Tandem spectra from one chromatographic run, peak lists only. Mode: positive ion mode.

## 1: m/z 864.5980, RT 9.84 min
<peak_mz>158.9651 203.1224 216.9243 226.9200 226.9487 227.9557 233.0382 294.9356 320.8628 352.8835 362.9245 433.1875 445.2327 488.8727 498.9099 530.8333 556.8651 566.9014 660.8068 724.9834 841.5750 841.9149 841.9503 842.2505 845.9362 860.2558 860.5767 860.9112 861.0823 861.2496 861.5992 862.2761 862.4343 862.5705 862.6251 864.5939</peak_mz>
<int>1326 581 449 405 3322 570 351 493 504 416 1008 384 427 351 472 472 515 384 438 438 1030 472 679 559 362 932 1666 4068 373 2357 790 504 482 373 493 10000</int>

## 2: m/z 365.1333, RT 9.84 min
<peak_mz>90.9763 93.0770 108.9880 129.9924 158.9374 158.9641 159.9586 162.0148 162.2130 175.1259 184.8874 188.8977 226.9527 227.9549 230.9813 243.0962 245.0916 259.9356 294.1316 295.2505 297.0312 297.0691 298.9702 325.1730 349.3245 362.2424 363.2377 365.1366</peak_mz>
<int>1672 120 81 126 139 1196 133 62 62 65 162 68 1815 285 62 250 55 107 117 110 68 58 195 68 65 75 454 10000</int>

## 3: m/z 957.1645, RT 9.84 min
<peak_mz>87.0443 158.9641 175.1373 203.1277 216.9194 226.9518 309.0875 362.9213 430.9100 430.9389 531.3090 754.4442 777.9885 822.7636 857.7520 873.0817 879.0820 895.2266 907.6168 908.1242 908.6327 913.6431 936.6327 937.1450 937.6335 938.1390 938.6470 941.6353 952.6296 954.1407 957.1549</peak_mz>
<int>4753 2377 1085 1111 1163 4600 878 1085 956 1085 1163 853 982 853 1344 982 1085 930 1188 1680 1033 1137 7236 10000 6045 3152 1033 956 1266 930 4600</int>

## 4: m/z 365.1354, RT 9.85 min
<peak_mz>90.9764 108.9865 158.9640 159.9663 162.9972 184.8843 194.8698 226.9508 346.6927 363.1776 363.2333 365.1362</peak_mz>
<int>1354 69 1483 73 73 88 86 2278 77 94 121 10000</int>

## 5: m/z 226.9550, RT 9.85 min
<peak_mz>90.9770 158.9634</peak_mz>
<int>10000 3301</int>

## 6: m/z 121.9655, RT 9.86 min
<peak_mz>77.9394 94.0633 121.9657</peak_mz>
<int>339 447 10000</int>

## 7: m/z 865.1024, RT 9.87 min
<peak_mz>99.0815 158.9653 226.9518 227.0091 252.8814 284.9095 320.8659 336.9300 337.8550 352.9010 362.9293 388.8544 430.9143 433.3860 498.9077 533.2474 593.2584 841.2096 841.5754 841.9138 842.1738 842.2766 842.6004 845.0805 845.5928 860.5577 860.6683 860.9168 861.0081 861.2466 861.6126 862.1232 862.2441 862.6088 863.5814 865.1006</peak_mz>
<int>522 2049 4230 561 574 509 940 496 509 1031 875 548 1084 522 810 496 561 861 470 1071 509 888 653 509 457 823 561 940 627 2036 953 601 522 861 1540 10000</int>

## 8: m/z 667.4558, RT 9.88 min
<peak_mz>81.0326 90.9786 158.9634 226.9500 326.8770 336.9273 362.9266 363.9324 365.1390 430.9119 431.0618 498.9001 647.4211 647.7617 648.0876 648.4297 664.4554 664.4838 665.1194 665.4327 665.4806 665.5770 665.9539 667.4572</peak_mz>
<int>231 439 1607 4471 254 220 3238 451 237 1770 260 405 405 630 653 312 226 283 289 266 353 231 596 10000</int>

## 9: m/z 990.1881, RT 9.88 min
<peak_mz>90.9776 158.9437 158.9637 200.9520 216.9248 217.9273 226.9525 227.9499 252.8704 270.0281 294.9364 362.9239 430.9163 447.9056 489.7816 498.8861 610.3964 853.9001 860.6396 936.9941 937.1451 937.6344 959.5499 959.6405 960.1396 960.5800 960.6610 961.1517 961.6340 986.1826 987.2296 987.7410 988.1581 988.5607 988.6789 990.1934</peak_mz>
<int>844 469 1360 484 734 953 4468 703 516 469 844 500 953 1047 656 625 531 500 500 516 703 719 594 4485 4312 828 3000 1250 1047 578 844 765 1078 750 4453 10000</int>

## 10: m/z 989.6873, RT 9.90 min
<peak_mz>158.9653 159.9732 216.9192 226.9502 294.9357 299.7579 301.2419 363.9372 368.1413 420.8786 430.9194 447.9113 487.9957 524.8275 678.8464 679.4803 719.8786 780.4217 787.8318 805.2858 812.7727 902.6006 918.9672 936.6319 942.6818 959.5645 959.6389 960.1551 960.6523 961.1481 981.7383 982.3627 985.7725 987.1923 987.8458 989.6866</peak_mz>
<int>1858 911 729 5117 692 692 583 528 510 565 528 1038 528 601 547 528 710 674 729 619 528 692 583 892 820 583 4336 2477 1603 1329 583 656 1002 1276 528 10000</int>

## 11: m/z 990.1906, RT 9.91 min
<peak_mz>158.1641 158.9569 226.9521 245.1449 286.8999 310.8347 336.9223 344.8622 362.9305 378.8665 408.9666 447.9001 473.2394 617.4681 634.8796 783.7791 805.8459 819.0441 855.8580 881.6160 913.6404 937.6634 959.6440 960.1340 960.6287 961.1412 961.6617 966.1556 966.6490 970.0759 973.4321 986.3610 986.6843 986.8144 988.6628 990.1862</peak_mz>
<int>291 427 1589 291 273 318 318 273 490 300 245 327 245 363 445 291 345 309 427 254 282 372 1281 1226 881 409 345 254 436 273 254 291 273 309 3325 10000</int>

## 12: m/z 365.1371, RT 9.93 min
<peak_mz>90.9765 129.9892 158.9626 160.9674 176.9721 184.8918 211.0557 226.8686 226.9501 227.0624 227.9596 228.9566 243.0998 247.8281 272.2020 295.9789 296.0999 296.9016 298.9915 362.2361 363.2108 363.2430 365.1346</peak_mz>
<int>1271 119 1840 56 63 104 58 63 1351 65 98 69 88 81 61 96 67 77 58 83 121 225 10000</int>

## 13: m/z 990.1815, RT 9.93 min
<peak_mz>158.9606 175.1374 200.9508 215.0831 226.9505 294.9352 362.9238 430.9241 447.9113 480.9504 511.7830 566.8872 592.9225 668.8976 702.8373 855.8344 895.5933 901.6030 953.6459 957.8702 959.0389 959.6521 960.1420 960.6602 961.6265 966.1478 966.6336 967.6696 986.6786 987.5721 987.7018 988.0484 988.2153 988.4694 988.6664 990.1818</peak_mz>
<int>279 307 372 316 2120 307 670 391 344 270 391 567 279 288 307 270 353 326 326 307 288 1544 763 326 298 363 288 298 670 326 614 344 521 363 3545 10000</int>

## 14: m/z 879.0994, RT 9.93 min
<peak_mz>90.9755 99.0791 158.9624 181.9476 203.0652 218.9184 226.9495 244.1632 271.1532 301.2043 334.9979 336.9317 354.9103 362.9273 368.9369 421.8811 604.3652 673.9028 717.7950 800.7172 809.6432 813.7719 827.0812 843.5381 843.5816 855.5972 855.8799 856.1002 856.5922 860.5953 875.6705 876.1179 876.5513 876.6220 877.0642 879.0930</peak_mz>
<int>796 632 983 656 632 796 3046 679 913 656 703 820 820 1054 749 656 773 866 703 913 843 656 632 703 913 1733 679 1030 913 866 703 1452 656 1265 632 10000</int>

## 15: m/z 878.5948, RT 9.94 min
<peak_mz>217.1094 226.9496 243.9424 294.9408 362.9164 383.2599 430.9119 517.6091 608.9225 702.8638 742.8583 744.8528 809.6437 815.0576 833.5676 844.0534 844.5949 855.5778 855.9062 856.0781 856.5984 860.2556 860.5855 860.8810 861.2263 861.5959 874.5994 875.2640 875.5666 876.1268 876.2026 876.2653 876.6053 878.5994</peak_mz>
<int>762 1572 931 435 496 460 484 399 411 508 411 387 471 423 387 1487 375 520 496 447 617 375 460 653 520 532 1464 737 641 496 387 375 1318 10000</int>

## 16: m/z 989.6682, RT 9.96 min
<peak_mz>160.9717 174.9550 203.1312 216.9244 218.9114 226.9516 242.8949 243.9280 255.1559 256.9487 265.9615 279.1852 294.9443 337.9366 352.8118 389.2559 408.0276 444.7485 474.9568 498.8955 501.3698 651.8750 712.9310 821.0558 855.8351 936.6470 937.1455 939.6101 960.1262 960.6486 965.6526 966.1266 966.1695 986.7036 987.7161 989.6757</peak_mz>
<int>287 414 301 301 224 2355 245 224 266 217 252 217 308 224 287 224 245 231 224 336 252 238 224 224 266 322 490 231 364 329 575 385 476 589 442 10000</int>

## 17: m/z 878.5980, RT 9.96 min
<peak_mz>158.9612 200.9497 212.1603 216.9205 226.9505 294.9394 335.0531 352.8930 362.9290 401.9379 437.8782 503.3126 560.5228 686.8235 712.3607 795.8208 804.4896 821.0677 827.0643 829.5751 836.0884 843.5676 844.0558 852.2536 855.5958 856.1050 861.2651 870.3900 874.0876 874.3162 874.5808 874.8328 875.0806 876.1219 876.6167 878.5956</peak_mz>
<int>867 493 453 693 1801 493 440 413 947 600 600 480 453 427 413 520 520 613 693 573 613 1053 1254 613 906 1093 587 493 560 427 987 507 427 613 467 10000</int>

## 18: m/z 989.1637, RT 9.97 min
<peak_mz>87.0451 158.9665 216.9265 226.8744 226.9494 256.1277 287.6848 294.9405 311.9298 322.9756 362.9077 430.9088 530.8590 583.8669 624.4315 632.9223 778.8647 894.1175 901.6148 903.1215 907.6404 937.1294 953.1360 959.6368 960.1155 965.6629 966.1547 966.2549 966.6614 984.5829 986.1902 986.6940 987.1862 987.2843 989.1631</peak_mz>
<int>149 214 260 149 1635 172 218 153 190 153 153 163 200 163 149 172 172 186 297 177 218 385 144 237 260 479 743 204 251 153 906 390 827 163 10000</int>

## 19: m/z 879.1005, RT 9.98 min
<peak_mz>90.9748 200.9541 226.9482 298.9733 336.9295 362.9278 414.9784 420.8186 430.9189 478.3330 507.8724 514.8789 545.3543 566.8894 605.8917 610.2639 725.7495 741.5223 761.1869 815.0366 838.3582 838.8358 844.0329 844.5549 846.6603 856.6159 857.2832 860.2653 860.4987 860.9181 861.6503 875.6281 876.0984 876.6203 877.1279 879.0964</peak_mz>
<int>706 575 3203 431 771 863 471 392 693 471 405 601 562 628 458 444 405 444 497 693 418 719 653 1072 444 418 444 719 562 1216 444 653 484 954 615 10000</int>

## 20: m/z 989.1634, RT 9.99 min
<peak_mz>90.9776 101.0964 158.9600 226.9497 243.9337 252.3158 252.8724 287.1839 297.7072 298.1761 337.1068 362.9236 367.0471 430.9120 447.8871 515.9003 516.8714 719.8495 783.5515 889.6196 908.1320 936.6260 937.6321 942.6428 959.6319 960.1506 965.6561 966.1591 966.6516 967.6844 986.1874 986.6868 987.1913 987.4099 987.6310 989.1670</peak_mz>
<int>157 203 188 1521 153 130 149 123 123 130 149 153 161 303 123 146 138 168 123 130 191 149 161 195 276 253 532 1168 237 176 414 617 352 138 188 10000</int>

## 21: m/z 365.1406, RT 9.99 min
<peak_mz>74.9797 90.9763 129.9865 149.0287 158.9221 158.9637 159.9710 163.0017 174.1295 201.9699 226.9504 227.0953 227.9539 227.9994 228.0222 228.9489 243.0987 252.8755 298.9658 349.3254 363.1683 363.2422 365.1354</peak_mz>
<int>72 2158 165 181 97 2312 93 213 81 129 1627 81 334 113 129 133 185 117 117 81 85 290 10000</int>

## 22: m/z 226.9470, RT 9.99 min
<peak_mz>90.9770 144.1024 158.9640</peak_mz>
<int>10000 692 3264</int>

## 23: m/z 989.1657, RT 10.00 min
<peak_mz>78.0085 87.0489 90.9768 99.0783 117.0920 216.9214 226.9509 227.2443 243.9439 298.9748 362.9275 420.8909 475.2914 533.3391 682.8144 822.9395 937.6476 938.6440 960.1407 965.6617 966.1556 966.6512 967.1597 986.1837 986.5935 986.6916 987.1902 987.4992 989.1681</peak_mz>
<int>124 166 124 135 121 118 477 104 157 101 132 135 107 138 109 107 115 109 171 856 547 390 258 957 115 373 382 185 10000</int>

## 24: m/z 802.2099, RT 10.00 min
<peak_mz>132.9854 135.0082 158.9622 200.1258 200.9627 226.9516 228.9537 232.9074 294.9365 297.1996 362.9237 430.9110 460.8763 498.9008 515.8516 538.3008 566.8811 634.8761 641.9319 770.5380 782.2999 782.8619 783.1827 783.5353 783.8732 784.1626 784.2201 785.5187 798.5375 798.9583 800.0377 800.5652 802.2124</peak_mz>
<int>769 524 2324 839 559 8881 612 524 961 612 1590 3357 577 3619 577 524 1118 927 559 647 507 1101 1398 2133 1573 647 787 577 559 559 664 1206 10000</int>

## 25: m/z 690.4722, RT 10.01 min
<peak_mz>89.0533 147.0076 158.9645 175.1340 200.1233 212.9604 216.9199 218.9187 226.9534 306.2140 322.2174 420.8928 430.9135 472.9115 557.7897 644.4362 666.6916 666.7770 667.1024 667.4538 667.7821 667.9504 668.1148 668.3981 668.4630 668.7507 672.1287 686.4496 686.7986 687.0613 687.1423 687.1988 687.4163 687.4789 687.8154 690.4637</peak_mz>
<int>978 815 3696 842 1087 1414 1848 1440 2500 870 870 1033 842 951 870 978 897 6440 5571 10000 3696 870 5977 951 3152 1168 1005 1087 1820 951 1332 951 870 1685 1332 1250</int>

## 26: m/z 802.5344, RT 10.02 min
<peak_mz>99.0826 122.9871 157.0000 158.9628 162.9981 226.9522 268.9186 297.0090 298.9688 302.8609 339.1217 362.9250 363.9161 430.9170 431.9040 498.9185 534.0062 566.8820 605.0847 667.4756 705.4243 733.6425 759.5201 760.5149 782.7825 783.5385 783.8712 784.2054 784.5406 784.8880 800.0696 800.5491 800.9014 802.5417</peak_mz>
<int>681 759 603 2373 1129 10000 701 662 973 623 701 1595 642 2744 817 1382 778 837 623 720 739 623 1343 953 603 2120 1478 3152 1498 992 798 2257 914 9785</int>

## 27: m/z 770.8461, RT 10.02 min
<peak_mz>90.9765 117.0984 158.9650 159.9615 172.9840 216.9235 226.9504 227.9256 227.9536 228.9550 229.0104 265.9602 267.0640 291.7226 294.9456 301.1656 302.2587 337.1066 362.9318 396.0471 430.9150 449.2605 496.3357 498.8310 498.9072 525.3502 553.9504 566.8843 634.8779 636.8666 639.9793 671.1088 702.8527 744.8321 763.9014 767.7808</peak_mz>
<int>560 501 2460 427 545 913 10000 442 795 1031 545 648 486 471 987 574 515 707 3284 515 2710 515 515 442 2076 471 486 1488 987 457 442 501 515 457 442 442</int>

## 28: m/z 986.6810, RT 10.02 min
<peak_mz>87.0438 97.0577 158.9616 177.1185 226.9508 241.1012 284.8931 297.2062 363.9377 430.9130 474.9016 549.7728 656.9128 741.4998 879.7786 908.4571 922.4415 937.1248 937.6398 965.6560 966.1564 966.6517 967.1659 967.8074 968.1691 982.8574 986.6848</peak_mz>
<int>2189 729 1294 1059 5601 870 870 988 776 3035 753 800 776 776 965 988 823 1506 917 5928 10000 4941 3647 870 1035 753 2612</int>

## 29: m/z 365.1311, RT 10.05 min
<peak_mz>90.9776 158.9635 159.9640 162.9969 171.8130 176.9718 184.8802 190.0427 226.9518 227.0231 227.9515 230.9857 243.1097 251.9443 295.0521 347.1880 362.2299 363.1541 363.2430 363.2855 365.1366</peak_mz>
<int>2334 1621 288 129 137 80 83 114 2451 201 224 110 76 76 102 83 91 213 209 80 10000</int>

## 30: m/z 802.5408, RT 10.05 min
<peak_mz>81.0319 136.1133 158.9624 226.9515 294.9402 362.9251 411.9398 430.9131 452.7811 456.8670 498.8989 516.6822 527.1308 530.9676 566.8965 567.9000 635.8566 635.9000 765.5764 768.5164 771.8545 783.5175 783.5581 783.8900 784.1959 800.5453 800.8901 801.0357 802.5451</peak_mz>
<int>820 652 2441 10000 1355 1923 853 2090 635 552 4866 552 569 803 920 535 719 635 719 585 669 1003 2007 920 786 753 1588 836 7358</int>

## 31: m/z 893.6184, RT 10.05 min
<peak_mz>90.9776 158.9636 205.0300 216.9252 226.9497 306.9258 320.8609 362.9204 393.7281 420.8785 430.9166 474.7877 507.6850 519.9188 547.3221 566.8960 586.0684 624.8380 627.0699 692.8389 757.1331 793.5441 815.0075 834.5677 841.5828 859.8139 864.7732 866.0961 872.6074 889.8531 890.0964 890.2577 891.1624 891.5113 893.6194</peak_mz>
<int>1484 2192 708 1849 4453 776 731 776 891 1027 981 936 639 776 594 913 571 708 639 639 571 571 753 616 594 616 571 685 776 616 731 639 639 867 10000</int>

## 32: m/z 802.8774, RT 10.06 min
<peak_mz>90.9773 158.9644 185.1341 226.9231 226.9503 243.9519 253.8812 276.9572 294.9425 315.2002 362.9197 366.7442 388.8407 430.9164 476.3305 498.8982 633.9298 634.8813 664.8500 671.6234 729.6269 756.9203 759.5141 782.0251 783.5485 783.8735 784.2100 786.3066 792.6503 798.9316 799.5499 800.5411 801.0459 801.2288 802.8775</peak_mz>
<int>1105 3511 588 606 8733 766 713 606 731 588 1640 606 588 2406 588 2513 731 1390 588 588 731 766 963 642 784 1586 606 837 642 766 713 1408 695 1800 10000</int>

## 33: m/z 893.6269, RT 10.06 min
<peak_mz>90.9740 130.0932 137.1059 158.9650 215.1244 216.1477 216.9139 226.9529 268.9632 278.0599 284.9112 305.8665 313.2025 329.2407 347.9564 359.2194 417.9124 420.8833 430.9159 432.9061 447.2927 457.8300 583.4028 595.3394 624.8508 802.1896 809.7607 841.8947 858.5070 865.1251 872.0855 889.7466 890.3948 890.6718 891.1349 893.6243</peak_mz>
<int>397 397 468 991 382 411 368 2705 468 382 892 737 411 439 425 453 453 609 609 567 453 368 397 397 694 453 382 411 623 468 538 595 482 439 468 10000</int>

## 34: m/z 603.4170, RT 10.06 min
<peak_mz>81.0293 90.9772 123.9365 128.9578 158.9640 200.9554 226.9521 230.9823 233.1752 265.9600 267.0632 294.9378 296.9398 298.9693 301.0175 320.2289 330.0960 356.1927 362.9211 365.1359 367.1401 396.8919 401.9047 401.9261 411.3050 488.8019 497.3281 557.9861 565.0074 591.0887 600.6054 601.3967 601.5380 603.4152</peak_mz>
<int>498 913 394 540 685 581 2200 436 768 457 623 830 685 913 560 436 457 540 457 706 436 436 457 664 436 519 519 498 436 581 519 415 457 10000</int>

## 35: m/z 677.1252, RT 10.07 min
<peak_mz>90.9745 134.9997 157.1273 158.9617 200.9518 226.9505 242.8889 250.9580 273.9904 297.1149 308.9675 314.2044 333.9631 337.1091 362.9273 365.1369 366.1488 372.2643 389.0865 392.8864 409.1248 467.8027 495.0865 525.3582 631.4179 632.4061 636.8766 640.4053 657.7537 661.7487 672.0649 674.7971 674.9946 675.4586 675.5291 677.1210</peak_mz>
<int>966 828 572 1815 947 1874 651 552 651 552 730 631 572 3708 1164 10000 1105 651 572 572 690 710 631 552 1006 631 671 631 533 592 769 513 552 1932 592 4536</int>

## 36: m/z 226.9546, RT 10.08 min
<peak_mz>90.9766 158.9648</peak_mz>
<int>10000 2749</int>

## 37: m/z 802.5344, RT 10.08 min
<peak_mz>90.9781 136.1134 158.9647 200.1220 226.9519 269.1204 298.9695 362.9257 430.9113 431.9115 475.2872 498.9016 563.9576 595.4110 634.8794 636.8986 710.8509 783.5433 783.8754 784.2165 784.5482 784.8736 792.7681 799.5255 800.5278 800.6030 800.8734 802.5396</peak_mz>
<int>1016 594 2672 625 8596 594 781 2891 1641 594 687 1078 531 531 1140 797 672 1765 2171 1719 1140 641 656 812 1719 563 734 10000</int>

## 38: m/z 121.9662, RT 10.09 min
<peak_mz>82.0655 93.0567 98.9500 121.9656</peak_mz>
<int>315 288 315 10000</int>

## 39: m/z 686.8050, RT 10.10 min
<peak_mz>90.9767 122.9929 158.9629 226.9519 286.8577 303.9158 311.1934 313.1977 337.1003 338.1876 362.9292 430.9142 568.3601 665.9654 666.7778 667.0955 667.1364 667.4709 667.6275 667.7832 669.1844 683.3422 683.4478 683.5684 684.4544 684.6490 686.8042</peak_mz>
<int>797 948 905 2608 1013 690 754 711 927 733 711 1077 884 797 948 1250 1013 1379 776 1121 754 690 1293 690 1056 754 10000</int>

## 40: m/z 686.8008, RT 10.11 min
<peak_mz>85.0888 87.0444 90.9744 147.1210 159.9689 226.9513 233.1596 350.8978 377.3253 447.8958 484.9855 597.9304 663.8940 666.7845 667.1092 667.4511 667.5208 667.7839 668.1130 671.8073 683.3206 683.4866 684.4587 684.9373 685.1514 686.8077</peak_mz>
<int>528 1029 681 515 389 1752 389 389 389 473 473 403 459 431 1335 1098 417 612 389 612 417 528 459 403 709 10000</int>

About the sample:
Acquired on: maXis
Run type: blank
Title: Danone fermentation study
Repository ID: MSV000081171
